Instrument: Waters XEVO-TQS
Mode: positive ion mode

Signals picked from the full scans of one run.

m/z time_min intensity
263.785 7.54 1.3e8
412.041 7.54 1.3e8
412.104 7.54 1.3e8
412.167 7.54 1.3e8
412.230 7.54 1.3e8
263.848 7.54 1.3e8
263.911 7.54 1.3e8
263.974 7.54 1.3e8
264.037 7.54 1.3e8
264.100 7.54 1.3e8
411.915 7.54 1.3e8
411.978 7.54 1.3e8
411.411 7.57 1.3e8
263.470 7.57 1.3e8
258.429 7.57 1.3e8
258.492 7.57 1.3e8
258.555 7.57 1.3e8
258.618 7.57 1.3e8
258.681 7.57 1.3e8
258.744 7.57 1.3e8
258.807 7.57 1.3e8
258.870 7.57 1.3e8
258.933 7.57 1.3e8
258.996 7.57 1.3e8
259.059 7.57 1.3e8
259.122 7.57 1.3e8
259.185 7.57 1.3e8
259.248 7.57 1.3e8
259.311 7.57 1.3e8
263.407 7.57 1.3e8
131.406 7.57 1.3e8
412.294 7.57 1.3e8
412.357 7.57 1.3e8
264.163 7.57 1.3e8
264.226 7.57 1.3e8
264.289 7.57 1.3e8
259.374 7.60 1.3e8
412.482 7.60 1.3e8
412.419 7.60 1.3e8
132.288 7.60 1.3e8
412.798 7.60 1.3e8
413.050 7.60 1.3e8
412.924 7.60 1.3e8
259.437 7.60 1.3e8
412.546 7.60 1.3e8
412.861 7.60 1.3e8
412.609 7.60 1.3e8
412.987 7.60 1.3e8
413.113 7.60 1.3e8
412.735 7.60 1.3e8
412.672 7.60 1.3e8
413.176 7.60 1.2e8
259.815 7.60 9.7e7
393.769 7.60 6.7e7
393.580 7.60 6.0e7
393.643 7.60 6.0e7
449.909 7.60 5.9e7
449.720 7.60 5.8e7
449.972 7.60 5.7e7
449.783 7.60 5.7e7
449.657 7.60 5.6e7
449.531 7.60 5.3e7
449.594 7.60 5.3e7
393.454 7.60 4.7e7
331.707 7.64 1.3e8
264.352 7.64 1.3e8
259.500 7.64 1.2e8
259.878 7.64 1.1e8
260.067 7.64 1.0e8
260.130 7.64 1.0e8
259.752 7.64 9.9e7
394.021 7.64 6.7e7
393.958 7.64 6.6e7
393.895 7.64 6.5e7
393.706 7.64 6.4e7
449.846 7.64 6.3e7
393.832 7.64 6.2e7
394.084 7.64 6.1e7
394.147 7.64 5.8e7
450.035 7.64 5.4e7
393.517 7.64 5.4e7
450.098 7.64 5.1e7
83.961 7.64 5.0e7
83.898 7.64 5.0e7
83.772 7.64 5.0e7
83.646 7.64 4.9e7
84.087 7.64 4.9e7
83.583 7.64 4.7e7
332.400 7.67 1.3e8
264.415 7.67 1.3e8
83.709 7.67 5.1e7
411.348 7.70 1.3e8
83.835 7.70 4.9e7
263.344 7.77 1.3e8
263.281 7.77 6.2e7
258.303 7.77 4.7e7
258.366 7.80 1.3e8
331.644 7.80 1.3e8
265.234 7.80 9.2e7
318.601 7.80 4.9e7
264.982 7.84 1.2e8
259.626 7.84 9.2e7
259.563 7.84 9.0e7
318.853 7.84 5.3e7
264.919 7.87 1.3e8
264.856 7.87 1.3e8
264.730 7.87 1.2e8
265.045 7.87 1.2e8
260.004 7.87 1.0e8
259.941 7.87 1.0e8
259.689 7.87 9.5e7
260.193 7.87 8.8e7
319.042 7.87 5.5e7
318.790 7.87 5.4e7
318.979 7.87 5.3e7
318.916 7.87 5.3e7
318.664 7.87 5.1e7
318.727 7.87 5.1e7
319.105 7.87 4.9e7
333.030 7.97 1.3e8
359.871 7.97 1.3e8
359.934 7.97 1.3e8
359.997 7.97 1.3e8
332.904 7.97 1.3e8
332.589 7.97 1.3e8
332.526 7.97 1.3e8
332.778 7.97 1.3e8
332.841 7.97 1.3e8
359.619 7.97 1.3e8
359.682 7.97 1.3e8
359.745 7.97 1.3e8
359.808 7.97 1.3e8
331.581 7.97 1.3e8
360.312 7.97 1.3e8
360.438 7.97 1.3e8
360.375 7.97 1.3e8
360.186 7.97 1.3e8
360.123 7.97 1.3e8
332.463 7.97 1.3e8
360.249 7.97 1.3e8
360.501 7.97 1.3e8
333.219 7.97 1.3e8
360.060 7.97 1.3e8
333.408 7.97 1.3e8
360.564 7.97 1.2e8
360.627 7.97 1.1e8
361.131 7.97 9.8e7
361.194 7.97 9.8e7
361.068 7.97 9.7e7
361.257 7.97 9.6e7
361.320 7.97 9.0e7
303.920 7.97 8.7e7
303.984 7.97 8.6e7
304.047 7.97 8.6e7
303.857 7.97 8.4e7
361.383 7.97 7.8e7
303.794 7.97 7.8e7
304.362 7.97 7.6e7
303.731 7.97 7.2e7
361.446 7.97 6.8e7
304.109 8.01 9.1e7
304.173 8.01 9.1e7
304.236 8.01 8.9e7
304.299 8.01 8.6e7
303.668 8.01 7.0e7
303.605 8.01 6.5e7
303.542 8.04 4.6e7
360.438 8.17 1.3e8
359.619 8.27 1.3e8
359.556 8.27 1.3e8
333.471 8.44 9.5e7
332.589 8.47 1.3e8
332.715 8.47 1.3e8
333.156 8.54 1.3e8
333.093 8.54 1.3e8
331.518 8.54 1.3e8
333.282 8.57 1.3e8
333.345 8.57 1.3e8
332.967 8.64 1.3e8
332.652 8.64 1.3e8
360.438 8.77 1.3e8
332.526 8.91 1.3e8
360.438 9.07 1.3e8
332.526 9.68 1.3e8
359.682 10.38 1.3e8
359.745 10.61 1.3e8
359.745 10.85 1.3e8
360.249 10.85 1.3e8
331.581 10.91 1.3e8
360.312 10.91 1.3e8
332.463 10.98 1.3e8
359.871 11.08 1.3e8
359.934 11.11 1.3e8
360.312 11.11 1.3e8
331.707 11.58 1.3e8
332.400 11.58 1.3e8
359.556 13.05 1.3e8
360.627 13.05 1.1e8
361.131 13.05 9.8e7
361.194 13.05 9.7e7
360.690 13.05 9.3e7
360.942 13.05 9.3e7
361.257 13.05 9.2e7
360.816 13.05 9.1e7
361.383 13.05 8.1e7
360.501 13.09 1.3e8
360.564 13.09 1.2e8
361.068 13.09 1.0e8
360.753 13.09 9.2e7
361.320 13.09 9.0e7
360.879 13.09 8.8e7
458.226 13.09 6.0e7
458.100 13.09 5.8e7
458.163 13.09 5.8e7
458.352 13.09 5.7e7
457.911 13.09 5.6e7
457.974 13.09 5.2e7
457.848 13.09 4.7e7
458.037 13.12 5.8e7
458.289 13.12 5.7e7
